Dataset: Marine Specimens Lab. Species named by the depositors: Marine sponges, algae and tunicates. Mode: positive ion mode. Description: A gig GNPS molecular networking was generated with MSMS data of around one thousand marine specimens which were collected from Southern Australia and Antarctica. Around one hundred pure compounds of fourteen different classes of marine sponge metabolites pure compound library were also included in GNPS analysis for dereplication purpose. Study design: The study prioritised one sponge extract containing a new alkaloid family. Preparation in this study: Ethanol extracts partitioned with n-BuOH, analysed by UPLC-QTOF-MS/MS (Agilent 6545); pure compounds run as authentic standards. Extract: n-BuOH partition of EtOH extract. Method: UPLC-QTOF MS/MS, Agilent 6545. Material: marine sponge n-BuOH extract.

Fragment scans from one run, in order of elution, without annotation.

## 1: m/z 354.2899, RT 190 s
* 55.0158/27
* 60.0140/98
* 67.0113/100
* 73.0177/14
* 79.0101/100
* 81.0248/93
* 83.0399/18
* 87.0336/21
* 91.0086/65
* 93.0241/49
* 95.0380/38
* 105.0213/89
* 106.0260/18
* 107.0376/26
* 109.0530/30
* 117.0224/21
* 119.0359/27
* 121.0512/23
* 129.0151/24
* 131.0340/98
* 132.0384/15
* 133.0494/26
* 141.0172/19
* 143.0353/18
* 145.0495/99
* 147.0646/32
* 157.0503/18
* 158.0528/22
* 159.0623/20
* 172.0640/16
* 183.0673/19
* 184.0667/29
* 197.0805/17
* 205.1033/15
* 230.1117/27
* 244.1200/15

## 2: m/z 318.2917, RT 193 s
* 55.0139/26
* 56.0079/22
* 57.0033/6
* 57.0284/37
* 60.0142/49
* 61.0128/9
* 67.0121/5
* 69.0255/28
* 71.0413/14
* 81.0246/6
* 82.0192/5
* 85.0547/6
* 91.0071/27
* 93.0195/8
* 95.0346/6
* 96.0367/4
* 98.0223/6
* 105.0210/100
* 106.0206/6
* 107.0371/16
* 109.0498/6
* 110.0584/4
* 119.0356/95
* 120.0377/15
* 131.0325/7
* 132.0394/5
* 133.0489/45
* 134.0534/7
* 145.0456/5
* 147.0644/39
* 148.0626/6
* 158.0369/5
* 161.0827/11
* 218.1022/4
* 259.1862/12

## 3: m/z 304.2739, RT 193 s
* 52.9996/9
* 55.0145/18
* 57.0300/36
* 58.0246/19
* 60.0153/74
* 67.0132/36
* 69.0280/19
* 70.0219/24
* 71.0410/21
* 79.0113/36
* 81.0264/12
* 91.0083/81
* 93.0247/14
* 94.0177/54
* 95.0376/19
* 103.0073/11
* 105.0226/97
* 106.0181/13
* 107.0361/8
* 108.0318/20
* 109.0386/9
* 119.0373/100
* 120.0396/19
* 133.0517/81
* 134.0498/33
* 135.0531/14
* 147.0652/34
* 149.0679/30
* 150.0763/31
* 164.0653/12
* 177.0697/13
* 190.0792/9
* 220.1499/13
* 262.2002/60
* 263.2005/23
* 300.9732/10

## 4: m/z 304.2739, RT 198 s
* 55.0147/25
* 57.0299/62
* 58.0243/12
* 60.0150/60
* 67.0110/55
* 68.0148/12
* 69.0275/37
* 71.0399/13
* 79.0104/15
* 81.0247/26
* 82.0181/12
* 91.0072/52
* 93.0213/21
* 94.0176/10
* 95.0404/15
* 105.0214/85
* 106.0259/17
* 107.0355/17
* 108.0301/10
* 117.0198/13
* 119.0351/100
* 120.0387/12
* 131.0379/17
* 133.0491/52
* 134.0460/13
* 135.0466/17
* 136.0311/11
* 147.0646/18
* 149.0651/15
* 150.0752/26
* 161.0809/10
* 190.0726/10
* 213.1818/11
* 220.1499/16
* 262.1973/34
* 263.2005/12

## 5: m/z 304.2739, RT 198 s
* 55.0139/29
* 57.0299/49
* 58.0305/12
* 60.0138/30
* 67.0131/18
* 69.0257/32
* 71.0421/23
* 72.0475/5
* 79.0091/13
* 81.0273/12
* 82.0199/6
* 85.0538/14
* 91.0074/23
* 92.0102/10
* 93.0223/15
* 95.0250/11
* 95.0378/6
* 105.0205/100
* 106.0269/14
* 107.0220/5
* 107.0370/10
* 108.0344/6
* 109.0550/9
* 119.0341/43
* 120.0381/5
* 131.0357/7
* 133.0491/54
* 134.0513/7
* 135.0638/7
* 147.0635/20
* 148.0654/8
* 149.0682/7
* 150.0775/14
* 206.1367/7
* 220.1464/6
* 262.1978/33

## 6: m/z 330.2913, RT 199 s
* 55.0140/25
* 57.0283/8
* 60.0147/100
* 67.0109/14
* 69.0269/16
* 76.9940/6
* 79.0102/14
* 81.0235/11
* 87.0330/6
* 91.0073/26
* 93.0214/11
* 95.0375/18
* 105.0214/43
* 107.0358/10
* 117.0200/11
* 119.0361/37
* 121.0523/4
* 130.0253/5
* 131.0349/21
* 132.0362/6
* 133.0477/15
* 145.0494/52
* 146.0518/5
* 147.0632/42
* 159.0624/6
* 173.0840/5

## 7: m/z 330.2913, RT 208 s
* 55.0126/19
* 57.0273/18
* 60.0131/100
* 67.0110/23
* 69.0251/36
* 70.0187/14
* 71.0420/10
* 73.0180/14
* 79.0064/15
* 81.0232/36
* 82.0188/9
* 83.0371/37
* 91.0056/42
* 93.0192/22
* 94.0201/10
* 95.0367/24
* 105.0197/56
* 108.0315/12
* 109.0478/10
* 119.0333/38
* 131.0323/32
* 133.0481/22
* 136.0556/19
* 145.0471/56
* 146.0494/22
* 147.0627/44
* 148.0617/9
* 149.0637/13
* 155.0271/10
* 162.0725/19
* 163.0802/16
* 176.0595/12
* 178.0768/21
* 190.0767/90
* 204.0950/38
* 288.2142/22

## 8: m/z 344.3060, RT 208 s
* 55.0147/32
* 56.0092/11
* 57.0308/7
* 60.0149/99
* 67.0114/23
* 69.0266/15
* 73.0184/7
* 79.0082/9
* 81.0251/15
* 83.0407/9
* 84.0082/4
* 84.0354/100
* 85.0392/12
* 91.0089/22
* 93.0236/14
* 95.0385/25
* 96.0386/7
* 97.0500/5
* 98.0211/4
* 105.0215/31
* 106.0240/6
* 107.0364/13
* 109.0512/9
* 119.0354/19
* 120.0380/4
* 129.0229/5
* 130.0237/8
* 131.0346/26
* 133.0523/11
* 135.0369/4
* 135.0632/7
* 145.0487/38
* 146.0517/5
* 147.0650/24
* 159.0613/10
* 173.0794/8

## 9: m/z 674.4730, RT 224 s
* 60.0545/3
* 68.0491/8
* 85.0617/2
* 87.0435/2
* 94.0640/1
* 109.0803/1
* 127.1082/1
* 149.0559/2
* 149.1059/1
* 155.0709/1
* 162.1333/1
* 180.0996/1
* 184.0736/2
* 206.1530/19
* 207.1622/2
* 213.1354/2
* 222.1091/1
* 223.1135/1
* 230.1629/4
* 241.0814/1
* 248.1763/4
* 249.1767/2
* 253.1933/1
* 260.1732/1
* 286.1982/1
* 296.2052/1
* 326.2555/2
* 402.2372/1
* 496.3153/1
* 525.5512/1
* 616.4233/1
* 639.4362/1
* 656.4509/3
* 656.4923/1
* 657.4653/2
* 674.4746/100

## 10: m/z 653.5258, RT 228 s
* 60.0565/38
* 61.0603/5
* 135.1151/4
* 326.2594/100
* 327.2618/23
* 328.2778/32
* 329.2797/14
* 653.5258/30

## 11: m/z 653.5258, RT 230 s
* 60.0554/28
* 95.0844/5
* 326.2599/100
* 327.2610/16
* 328.2733/29
* 329.2778/11
* 653.5255/22

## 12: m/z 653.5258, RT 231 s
* 60.0562/51
* 61.0602/5
* 95.0870/9
* 267.2083/4
* 326.2590/100
* 327.2615/37
* 328.2751/61
* 329.2752/9
* 368.2770/5
* 653.5248/30

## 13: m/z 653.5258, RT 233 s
* 60.0554/32
* 326.2587/100
* 327.2609/21
* 328.2727/38
* 329.2749/9
* 653.5231/24

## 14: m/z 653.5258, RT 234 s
* 60.0559/30
* 95.0868/5
* 326.2609/100
* 327.2640/16
* 328.2739/42
* 329.2769/13
* 653.5265/30

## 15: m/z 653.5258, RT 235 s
* 60.0560/34
* 95.0852/5
* 326.2597/100
* 327.2659/24
* 328.2753/36
* 329.2763/13
* 653.5266/28

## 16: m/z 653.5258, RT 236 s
* 60.0562/40
* 326.2599/100
* 327.2635/20
* 328.2742/38
* 329.2772/6
* 653.5251/24

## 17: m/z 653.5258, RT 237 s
* 60.0551/31
* 326.2599/100
* 327.2616/20
* 328.2734/35
* 329.2806/11
* 653.5283/18

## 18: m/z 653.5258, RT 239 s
* 60.0556/37
* 95.0861/5
* 145.0986/4
* 326.2591/100
* 327.2613/29
* 328.2766/40
* 329.2742/13
* 342.2528/7
* 653.5231/25

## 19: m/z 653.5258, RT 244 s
* 60.0563/37
* 95.0857/11
* 171.1146/4
* 205.1544/6
* 326.2583/100
* 327.2585/22
* 328.2744/35
* 329.2762/8
* 653.5251/19

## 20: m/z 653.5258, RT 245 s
* 60.0559/35
* 95.0855/7
* 206.1618/4
* 326.2583/100
* 327.2614/25
* 328.2737/40
* 329.2766/18
* 330.2825/6
* 356.2282/5
* 653.5248/28

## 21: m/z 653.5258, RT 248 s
* 60.0553/50
* 95.0857/5
* 171.1136/5
* 284.2358/4
* 326.2578/100
* 327.2587/24
* 328.2730/31
* 329.2775/8
* 653.5219/32

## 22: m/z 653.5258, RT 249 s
* 60.0571/27
* 95.0889/5
* 326.2593/100
* 327.2584/26
* 328.2748/31
* 329.2802/7
* 653.5225/17

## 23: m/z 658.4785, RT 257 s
* 60.0566/1
* 68.0503/8
* 95.0847/1
* 160.1164/1
* 163.1243/2
* 206.1159/1
* 206.1550/22
* 207.1585/1
* 230.1661/4
* 248.1755/3
* 386.2396/1
* 404.2533/1
* 640.4723/2
* 641.4802/1
* 658.4830/100

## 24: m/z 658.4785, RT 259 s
* 60.0553/1
* 68.0498/10
* 83.0596/1
* 111.0740/2
* 141.0396/1
* 161.0955/1
* 188.1352/1
* 189.0901/1
* 189.1304/1
* 199.1180/1
* 206.1170/1
* 206.1524/22
* 207.1191/1
* 207.1606/3
* 230.1673/3
* 231.1488/1
* 248.1748/4
* 255.2275/1
* 282.1997/1
* 327.2143/1
* 343.2572/1
* 368.2280/1
* 404.2499/3
* 451.3023/1
* 517.3398/1
* 520.3620/1
* 563.6299/1
* 640.4647/1
* 641.4693/3
* 658.4796/100

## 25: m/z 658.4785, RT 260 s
* 60.0559/5
* 68.0484/10
* 83.0513/2
* 108.0408/2
* 111.0695/2
* 115.0758/3
* 145.0975/2
* 163.0856/2
* 165.0747/2
* 166.1185/2
* 170.0453/3
* 171.1140/2
* 190.0929/2
* 206.1523/32
* 207.1601/6
* 224.1119/2
* 230.1621/4
* 234.1854/2
* 238.1653/2
* 243.1474/2
* 248.1746/7
* 314.2208/3
* 318.2493/3
* 319.3615/2
* 352.1906/2
* 358.2442/2
* 386.2406/4
* 404.2620/4
* 405.2568/2
* 616.4178/3
* 626.4917/2
* 640.4593/4
* 640.4846/3
* 641.4864/2
* 642.4797/2
* 658.4796/100

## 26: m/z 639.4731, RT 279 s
* 298.2272/15
* 342.2559/100
* 343.2581/23
* 344.2569/5

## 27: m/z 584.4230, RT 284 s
* 60.0561/91
* 87.0288/4
* 109.1023/8
* 113.0387/4
* 143.0877/5
* 145.1007/8
* 171.1180/6
* 183.1150/5
* 185.1338/11
* 284.2323/4
* 295.2425/5
* 326.2570/10
* 327.2626/10
* 584.4243/100

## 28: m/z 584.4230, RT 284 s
* 60.0554/62
* 93.0699/3
* 97.1019/3
* 115.0564/3
* 135.1145/3
* 143.0838/3
* 145.0992/12
* 146.1020/6
* 171.1185/5
* 183.1139/3
* 185.1309/16
* 265.2070/3
* 291.2111/4
* 295.2442/3
* 326.2574/12
* 542.4074/4
* 584.4256/100

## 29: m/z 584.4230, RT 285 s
* 57.0325/3
* 58.0622/4
* 60.0557/82
* 61.0504/4
* 81.0685/4
* 98.9806/3
* 119.0858/3
* 131.0837/5
* 145.0979/24
* 146.1033/5
* 157.0966/4
* 159.1171/4
* 169.1062/5
* 185.1311/12
* 265.1971/4
* 279.2331/4
* 282.2183/4
* 326.2573/14
* 327.2619/8
* 540.4320/6
* 584.4258/100

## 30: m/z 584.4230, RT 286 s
* 60.0557/77
* 61.0571/3
* 87.0244/3
* 107.0869/3
* 115.0510/3
* 143.0890/3
* 145.1008/7
* 146.1060/5
* 171.1168/5
* 172.1152/3
* 183.1151/3
* 185.1340/12
* 205.1554/7
* 211.1497/5
* 295.2423/6
* 326.2601/8
* 327.2592/8
* 328.2674/4
* 393.2718/4
* 584.4250/100

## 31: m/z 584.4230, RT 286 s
* 60.0563/72
* 145.0999/13
* 185.1315/10
* 198.2182/3
* 206.1711/4
* 220.1698/3
* 284.2309/3
* 295.2470/3
* 326.2558/19
* 327.2594/7
* 542.4088/3
* 543.3928/3
* 584.4213/100

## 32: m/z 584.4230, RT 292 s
* 60.0564/86
* 133.0988/4
* 145.1000/16
* 159.1174/7
* 169.0998/5
* 185.1311/8
* 213.1636/4
* 295.2446/5
* 326.2581/18
* 327.2569/5
* 327.2726/5
* 584.4254/100

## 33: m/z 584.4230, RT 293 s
* 60.0552/100
* 61.0543/5
* 93.0695/4
* 145.0999/18
* 159.1159/6
* 185.1325/13
* 203.1451/4
* 295.2434/15
* 296.2493/4
* 326.2574/15
* 327.2606/6
* 584.4209/70

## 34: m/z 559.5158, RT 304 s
* 83.0874/5
* 138.0539/1
* 177.0442/2
* 226.1249/3
* 233.1508/1
* 298.1638/1
* 409.0999/1
* 454.7568/2
* 515.3127/1
* 554.0278/1
* 557.5411/2
* 559.5193/100

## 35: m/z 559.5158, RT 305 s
* 60.0571/2
* 107.0821/2
* 208.1219/2
* 221.1242/2
* 501.2478/1
* 515.3105/2
* 526.4373/1
* 556.3229/1
* 559.5159/100

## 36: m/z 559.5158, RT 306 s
* 121.1024/2
* 349.3538/1
* 366.3140/1
* 434.1906/2
* 526.0613/1
* 555.5900/1
* 556.3886/1
* 557.1514/1
* 559.5159/100

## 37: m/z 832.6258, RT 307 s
* 185.0421/1
* 262.1985/1
* 364.2799/1
* 404.3452/1
* 494.3075/3
* 522.6987/1
* 832.6315/100

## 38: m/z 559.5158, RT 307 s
* 98.0324/3
* 99.0777/1
* 134.0971/1
* 173.1367/2
* 266.2846/4
* 421.2208/1
* 504.4987/2
* 515.3425/1
* 544.3765/2
* 559.5177/100

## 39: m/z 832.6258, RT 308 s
* 89.0584/1
* 141.0494/1
* 175.0686/1
* 244.1778/1
* 404.3470/1
* 494.3010/1
* 771.6263/1
* 832.6317/100

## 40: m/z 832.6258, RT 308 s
* 84.0184/1
* 113.0208/3
* 177.1102/1
* 190.1387/1
* 299.2389/1
* 302.2223/1
* 316.1277/1
* 391.3404/1
* 404.3527/1
* 405.3613/1
* 494.3047/1
* 496.3082/1
* 722.6122/1
* 832.6343/100
